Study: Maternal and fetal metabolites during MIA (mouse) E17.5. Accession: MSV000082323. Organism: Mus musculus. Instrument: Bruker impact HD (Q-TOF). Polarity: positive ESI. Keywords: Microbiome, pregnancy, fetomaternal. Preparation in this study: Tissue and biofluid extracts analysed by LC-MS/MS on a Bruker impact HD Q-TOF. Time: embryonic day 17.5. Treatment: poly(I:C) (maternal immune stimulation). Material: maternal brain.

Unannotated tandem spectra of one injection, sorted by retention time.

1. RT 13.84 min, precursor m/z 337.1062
mass/charge;RelativeIntensity
137.9667;4
157.1266;6
207.0580;5
219.0036;5
232.9546;6
319.2520;5
321.2705;6
334.9794;7
335.0874;4
335.1898;10
335.2232;8
337.1061;100

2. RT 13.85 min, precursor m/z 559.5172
mass/charge;RelativeIntensity
118.9451;2
145.0815;2
157.1263;3
203.1232;2
226.9542;2
267.2670;2
296.0171;3
333.2082;2
390.9568;2
473.2683;2
476.9909;2
512.9598;3
515.3259;2
536.3370;2
536.5804;2
555.8547;2
557.3952;7
559.5195;100

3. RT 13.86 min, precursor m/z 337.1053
mass/charge;RelativeIntensity
218.9112;11
220.1205;11
221.2310;16
226.9553;11
263.0851;11
296.3455;17
334.3766;8
335.1751;33
335.2249;17
335.3008;11
335.3561;9
337.1058;100

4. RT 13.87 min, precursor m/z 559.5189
mass/charge;RelativeIntensity
87.0456;4
99.0829;2
163.9155;2
202.9706;2
203.1282;4
303.0270;2
325.0350;2
345.8927;2
435.0126;1
457.2879;2
458.2768;1
473.1172;2
515.3227;3
520.3459;2
556.3826;3
557.3763;3
557.4013;3
559.5182;100

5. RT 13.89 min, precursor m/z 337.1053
mass/charge;RelativeIntensity
132.9888;3
146.9119;5
200.9332;5
203.0233;7
210.8713;6
252.1199;8
270.9779;7
277.0725;8
278.9370;9
308.0564;6
319.2194;5
319.2532;5
324.1480;5
335.2055;9
337.1031;100

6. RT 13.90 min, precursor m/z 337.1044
mass/charge;RelativeIntensity
135.0026;6
179.0933;6
200.9550;6
213.0705;7
270.9697;5
272.9939;5
296.9777;8
301.8655;10
303.1570;5
307.2112;5
319.1480;7
329.9702;6
335.1839;15
335.2186;21
337.1039;100

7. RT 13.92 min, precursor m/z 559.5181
mass/charge;RelativeIntensity
134.9865;2
143.0059;2
203.1016;3
218.9200;2
242.2937;2
254.9719;2
255.1218;2
262.9495;3
299.1204;2
305.0790;2
325.7358;2
439.0452;3
488.7620;2
515.3262;5
538.3632;2
556.2913;3
557.3727;4
559.5174;100

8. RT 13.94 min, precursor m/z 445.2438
mass/charge;RelativeIntensity
82.9430;5
147.0057;6
180.0729;4
209.1557;4
210.0078;6
216.8886;4
216.9234;6
250.9247;4
283.1435;4
299.1448;4
341.1917;5
343.2003;4
344.1782;4
399.2386;6
422.9302;4
443.2715;9
443.3297;9
445.2439;100

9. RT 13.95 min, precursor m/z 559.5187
mass/charge;RelativeIntensity
87.0438;3
143.9781;2
162.9989;2
186.9146;2
226.9616;3
238.9988;2
241.1192;2
242.2991;3
254.1496;3
296.8648;3
320.8677;2
422.8874;2
426.9243;2
494.7780;2
515.3104;5
545.5474;4
556.3577;2
559.5197;100

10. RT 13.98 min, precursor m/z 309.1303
mass/charge;RelativeIntensity
93.0269;8
101.0593;9
125.0914;17
140.8995;13
191.0579;13
193.0960;8
213.0146;9
223.0576;11
223.1008;15
248.1684;8
266.2549;7
268.3002;10
307.1976;8
309.1328;100

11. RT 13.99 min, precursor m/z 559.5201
mass/charge;RelativeIntensity
87.0433;3
99.0805;3
135.0033;4
191.0261;3
204.1290;2
261.1782;3
362.7504;3
369.0794;2
435.2936;3
447.1922;3
479.2546;2
514.3799;3
515.3253;3
516.3505;3
536.9838;3
556.3701;6
557.4071;5
559.5192;100

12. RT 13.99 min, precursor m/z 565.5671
mass/charge;RelativeIntensity
99.0809;3
226.9565;3
281.2943;17
282.2826;78
282.3403;3
283.2824;19
299.3088;27
300.3128;7
301.3193;3
309.3346;11
310.3115;88
311.3174;20
327.3386;23
329.3401;3
516.3298;4
562.3195;8
563.3269;3
565.5685;100

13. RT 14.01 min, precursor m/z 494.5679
mass/charge;RelativeIntensity
87.0426;1
101.0725;2
125.0220;2
135.0041;2
160.0389;2
162.0506;2
203.1284;2
241.9977;2
324.9243;2
343.6588;2
370.9699;2
405.0202;3
416.8060;2
425.2895;2
491.2857;2
492.3085;2
492.9918;2
494.5666;100

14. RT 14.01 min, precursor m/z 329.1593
mass/charge;RelativeIntensity
90.9761;23
132.9866;9
158.0251;13
158.9635;23
159.9702;7
189.1175;7
204.1123;6
219.8927;11
235.8985;11
236.8987;6
246.8854;7
259.1295;8
260.9476;6
262.8944;6
263.8889;12
327.2566;9
327.3038;7
329.1580;100

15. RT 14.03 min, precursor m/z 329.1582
mass/charge;RelativeIntensity
80.9456;12
110.0956;8
122.9840;7
140.9061;7
194.1165;9
200.0763;10
220.8746;7
230.8904;9
235.8998;12
263.8964;11
281.9030;12
283.1540;21
284.1417;9
286.9804;9
295.2341;12
327.1747;10
327.2563;16
329.1592;100

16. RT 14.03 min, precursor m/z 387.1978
mass/charge;RelativeIntensity
80.9467;4
90.9678;6
122.0710;3
135.0045;6
190.8727;4
216.9230;9
218.9165;4
253.9983;3
295.1259;4
304.9819;3
338.3522;3
339.3576;4
341.1940;25
384.2826;6
385.1729;4
385.2101;7
385.2550;49
387.1973;100

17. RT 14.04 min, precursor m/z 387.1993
mass/charge;RelativeIntensity
80.9467;17
180.8772;4
184.8891;5
184.9796;8
207.0296;6
216.9227;6
228.2247;4
239.2262;6
294.1436;7
298.9270;5
317.0070;6
329.0051;6
340.3543;7
341.1921;12
342.1980;5
385.2654;39
385.2952;32
387.1961;100

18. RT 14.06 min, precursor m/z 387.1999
mass/charge;RelativeIntensity
80.9443;7
80.9965;2
135.0172;6
137.0103;3
148.9322;3
169.9829;3
213.9063;3
219.1048;3
248.9993;4
253.1372;3
283.0242;2
339.2570;3
342.1927;3
384.9698;5
385.2578;38
387.1996;100

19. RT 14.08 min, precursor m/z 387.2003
mass/charge;RelativeIntensity
82.9451;4
135.0030;5
197.8480;6
216.9248;6
251.0029;7
260.9453;5
272.9842;6
281.0760;6
283.1589;4
284.3002;8
341.1946;40
353.1464;4
369.2824;3
385.1017;8
385.2187;16
385.2607;40
387.2004;100

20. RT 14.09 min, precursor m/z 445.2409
mass/charge;RelativeIntensity
158.9528;2
215.0463;4
267.2688;3
311.2593;2
315.1841;2
342.2000;2
344.2211;3
378.3770;2
378.9338;2
395.3160;3
399.2285;11
399.2967;3
410.8106;5
425.1699;3
442.1218;2
442.3283;2
443.3179;5
445.2420;100

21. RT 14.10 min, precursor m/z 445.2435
mass/charge;RelativeIntensity
132.9875;4
171.0037;5
183.0649;4
193.1219;5
236.9210;4
242.8408;4
276.0640;6
341.1938;4
347.0661;4
393.8376;4
399.2123;6
399.2404;13
406.8441;5
441.3283;6
443.2048;4
443.2666;7
443.3000;9
445.2444;100

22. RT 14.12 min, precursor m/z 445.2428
mass/charge;RelativeIntensity
82.9440;3
107.9533;3
140.9514;3
206.8937;3
226.9601;2
241.9979;3
243.9412;5
250.9231;4
341.1432;4
389.1617;3
399.2334;18
429.7985;4
442.3748;3
442.9511;3
443.2910;6
443.3277;8
443.5338;3
445.2441;100

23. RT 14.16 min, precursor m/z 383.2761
mass/charge;RelativeIntensity
135.0018;10
187.0746;10
200.8925;12
208.9182;5
216.9246;19
218.8932;8
264.0508;8
316.9091;10
341.1778;13
381.1220;8
381.2066;8
381.2698;12
383.2758;100

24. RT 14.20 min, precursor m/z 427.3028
mass/charge;RelativeIntensity
90.9764;10
140.0810;7
162.0730;5
183.9963;4
207.1932;6
213.0187;6
216.9035;6
226.9563;10
259.1644;5
301.1249;4
361.1499;5
361.9705;5
385.1502;4
424.3362;5
425.1518;5
425.2167;6
425.2538;5
427.3053;100

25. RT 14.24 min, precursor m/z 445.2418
mass/charge;RelativeIntensity
80.9464;3
90.9778;5
97.0294;6
117.0913;5
133.9839;3
135.0062;14
162.9975;6
169.0693;6
206.8934;4
216.9274;12
239.9250;4
306.9492;4
353.2237;4
399.2283;6
443.2531;5
443.3314;11
443.4370;4
445.2411;100

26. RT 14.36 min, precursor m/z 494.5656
mass/charge;RelativeIntensity
82.9468;2
90.9835;2
103.0392;2
132.9864;2
133.0895;3
135.0014;2
158.9637;10
162.9948;2
203.0336;2
256.9659;3
298.9572;2
312.0415;2
353.9811;2
395.9335;2
491.4080;2
492.5146;2
492.8589;2
494.5664;100

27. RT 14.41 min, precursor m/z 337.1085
mass/charge;RelativeIntensity
90.9770;9
95.0863;7
135.0020;19
157.1141;6
162.9970;6
214.1035;6
221.0676;5
244.0006;6
255.9620;7
266.9835;5
268.9236;7
270.9767;6
294.3085;9
298.0687;11
335.1748;7
335.2103;17
335.3103;7
337.1041;100

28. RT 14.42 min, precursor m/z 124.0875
mass/charge;RelativeIntensity
115.9632;1
124.0875;100

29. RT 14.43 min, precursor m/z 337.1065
mass/charge;RelativeIntensity
140.0008;10
151.0990;12
158.9632;18
181.0069;10
200.8627;14
213.0758;9
221.0650;14
224.8701;8
261.1125;8
270.9686;10
270.9876;15
273.9981;11
275.0080;10
302.1632;9
312.9067;12
335.1432;11
335.2211;19
337.1061;100

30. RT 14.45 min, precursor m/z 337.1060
mass/charge;RelativeIntensity
132.9884;12
135.0027;19
137.1329;8
216.9246;8
226.9499;14
237.1143;8
256.0717;8
267.1949;7
268.9154;11
270.9873;23
315.0182;12
319.2493;6
334.9532;6
335.2141;18
335.3177;15
337.1028;100

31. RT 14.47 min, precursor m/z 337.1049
mass/charge;RelativeIntensity
135.0024;24
139.0362;6
153.0478;6
183.1709;11
207.0979;6
215.0741;6
226.9516;18
270.9406;11
270.9788;15
273.2891;4
319.2465;5
319.2828;4
335.0949;5
335.1898;19
335.2213;34
337.1040;100

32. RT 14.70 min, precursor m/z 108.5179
mass/charge;RelativeIntensity
87.0073;19
88.0048;14
89.0111;33
96.0115;28
97.0119;100
97.9473;9
98.0120;30
98.8709;14
98.9559;13
100.0150;32
101.0120;14
104.9369;14
106.0174;81

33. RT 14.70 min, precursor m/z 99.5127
mass/charge;RelativeIntensity
79.0001;5
87.0069;5
88.0034;18
97.0102;100
98.0068;12

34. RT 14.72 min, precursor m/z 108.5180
mass/charge;RelativeIntensity
77.9986;4
86.0090;16
87.0049;97
87.0809;4
87.1238;4
88.0048;4
95.0114;8
96.0093;100
97.0102;10
98.0135;16
99.9126;3
105.0091;7
106.0126;10
107.0144;4

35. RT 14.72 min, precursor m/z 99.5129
mass/charge;RelativeIntensity
74.9367;9
82.9906;3
87.0068;34
88.0045;48
89.0007;6
96.0107;47
97.0099;100
98.0077;49

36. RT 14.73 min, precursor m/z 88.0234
mass/charge;RelativeIntensity
77.0003;24
85.0098;33
86.0061;100

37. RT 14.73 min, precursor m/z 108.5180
mass/charge;RelativeIntensity
77.9986;7
78.9994;5
86.0072;14
87.0043;100
89.1104;4
95.0109;15
95.9941;12
96.0103;88
97.0087;11
98.0130;34
98.9159;3
104.0199;4
105.0126;10
106.0170;4
107.0178;7

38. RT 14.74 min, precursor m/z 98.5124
mass/charge;RelativeIntensity
77.9729;4
78.0014;6
86.0085;9
87.0043;100
87.0245;4
88.0049;14
90.0260;6
95.0119;14
95.9006;7
96.0105;78
97.0106;56

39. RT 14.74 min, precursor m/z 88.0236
mass/charge;RelativeIntensity
77.9930;45
82.9962;49
86.0072;100
86.0500;32

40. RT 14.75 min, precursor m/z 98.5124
mass/charge;RelativeIntensity
84.8683;4
86.0034;8
87.0044;82
88.0254;6
90.9478;5
95.0111;15
96.0096;100
97.0100;26

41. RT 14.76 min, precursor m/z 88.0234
mass/charge;RelativeIntensity
76.9495;11
77.9964;21
86.0066;100
86.1185;24

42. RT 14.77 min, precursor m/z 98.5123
mass/charge;RelativeIntensity
77.9983;8
86.0065;6
87.0045;89
90.9479;12
95.0108;7
96.0092;100
96.9684;3
97.0098;20

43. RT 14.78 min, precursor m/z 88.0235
mass/charge;RelativeIntensity
77.9992;56
82.9900;16
86.0065;100

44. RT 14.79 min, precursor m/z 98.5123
mass/charge;RelativeIntensity
77.9984;6
86.0070;8
87.0045;98
88.0188;4
90.9456;3
96.0094;100
97.0112;13

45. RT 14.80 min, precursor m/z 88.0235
mass/charge;RelativeIntensity
74.9374;11
76.9893;17
77.9994;17
86.0089;100

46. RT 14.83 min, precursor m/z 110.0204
mass/charge;RelativeIntensity
77.9990;4
86.0069;8
87.0045;100
95.0116;4
96.0096;77
97.0109;5
98.0148;17
99.0136;31
99.9475;4
105.0153;9
106.0147;3
107.0192;4
108.0179;3

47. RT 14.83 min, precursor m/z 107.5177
mass/charge;RelativeIntensity
77.0033;11
77.0212;12
78.0044;12
82.0015;9
84.0140;6
86.0070;100
87.0049;27
88.9454;10
89.0055;17
90.0654;8
90.9486;8
93.0212;12
95.0122;67
96.0105;52
96.0667;6
97.0109;12
98.0110;11
99.0149;9

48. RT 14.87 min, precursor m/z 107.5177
mass/charge;RelativeIntensity
78.0851;10
85.9429;22
86.0065;77
87.0039;27
90.9451;10
93.0205;22
95.0124;100
96.0096;10
98.0135;39
99.0034;10
99.9470;8
100.0149;14

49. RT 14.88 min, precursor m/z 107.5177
mass/charge;RelativeIntensity
86.0072;100
87.0053;71
89.9514;8
90.9452;12
91.9042;6
95.0132;24
96.0099;48
98.0158;17
98.9815;9
99.0119;13
105.0193;17

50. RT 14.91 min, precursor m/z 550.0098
mass/charge;RelativeIntensity
115.9619;16
133.9696;9
151.9832;5
175.9922;3
247.9396;4
250.9181;3
523.4457;4
526.0050;14
526.5228;5
526.9962;100
527.4948;30
527.9952;7
528.9903;3
537.0007;4
537.9902;4
538.5005;11

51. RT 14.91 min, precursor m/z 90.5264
mass/charge;RelativeIntensity
87.0046;100
88.0048;3
88.0235;11

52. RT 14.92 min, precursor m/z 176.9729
mass/charge;RelativeIntensity
90.9489;16
106.9941;12
114.9707;34
116.9756;18
126.9759;12
128.9540;29
130.9802;15
131.0001;12
135.9347;24
144.0812;13
146.9586;33
149.0097;32
153.0111;13
154.9418;12
155.9746;13
158.9607;68
163.9782;13
176.9734;100

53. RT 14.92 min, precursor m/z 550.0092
mass/charge;RelativeIntensity
115.9600;15
131.9750;7
133.9719;14
136.0652;5
151.9821;7
175.9906;6
247.9317;5
342.9158;4
436.1750;4
470.9951;5
525.9975;9
526.9929;100
527.4958;31
527.9932;9
528.9940;7
536.9980;6
538.4998;17
539.5088;6

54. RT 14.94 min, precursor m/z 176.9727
mass/charge;RelativeIntensity
104.9718;12
114.9717;45
116.9853;12
128.9524;25
134.9866;12
135.0087;18
135.9473;14
138.9822;29
142.0031;14
144.0664;13
146.9260;12
146.9624;19
149.0141;42
151.9287;13
153.9439;31
158.9598;49
162.9879;13
176.9733;100

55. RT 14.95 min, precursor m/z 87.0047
mass/charge;RelativeIntensity
77.9996;20
84.9587;6
87.0048;100

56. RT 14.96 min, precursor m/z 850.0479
mass/charge;RelativeIntensity
175.9893;8
245.9392;9
246.9190;6
299.9266;11
359.9447;9
411.9435;6
431.9461;9
543.9708;13
544.9725;6
563.9566;10
652.4469;6
655.9691;8
655.9927;9
675.9840;23
693.9946;6
807.9995;100
809.0121;20
850.0485;81

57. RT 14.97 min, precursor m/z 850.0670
mass/charge;RelativeIntensity
175.9906;9
245.9342;5
246.9277;11
328.9676;6
357.9574;6
359.9486;6
429.9508;5
431.9460;6
451.9577;11
523.9513;5
543.9490;8
583.9740;11
655.9601;7
675.9874;26
807.9987;100
809.0076;18
809.9906;6
836.5406;5

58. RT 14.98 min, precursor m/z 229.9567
mass/charge;RelativeIntensity
90.9449;20
97.9693;15
106.0384;13
108.9579;12
114.9723;33
115.9799;14
123.9512;12
124.9559;9
128.9488;28
141.9630;10
145.9307;47
146.9554;14
156.9748;13
163.9399;100
181.9506;57
186.9380;14
186.9599;70
204.9675;56

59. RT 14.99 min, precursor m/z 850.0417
mass/charge;RelativeIntensity
155.0831;5
175.9904;13
248.9190;6
319.9324;7
330.9722;5
357.9445;5
431.9470;6
451.9470;10
506.6532;5
523.9615;6
543.9648;5
675.9780;23
693.9007;5
791.1487;5
807.9995;85
809.0131;14
832.5830;6
850.0536;100

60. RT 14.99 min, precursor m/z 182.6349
mass/charge;RelativeIntensity
90.9481;4
97.9702;36
113.9643;32
115.9819;7
116.9746;6
118.9419;18
128.9604;5
131.9753;23
136.0780;6
141.9594;45
149.9789;4
151.0695;5
157.9758;6
158.9729;8
159.9707;100
160.9701;8
163.0590;4
177.9821;13

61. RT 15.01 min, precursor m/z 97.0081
mass/charge;RelativeIntensity
77.9999;6
79.0009;5
81.9378;11
86.0052;13
87.0045;100
88.0061;4
90.9488;28
92.9454;5
94.0112;4
95.0131;10
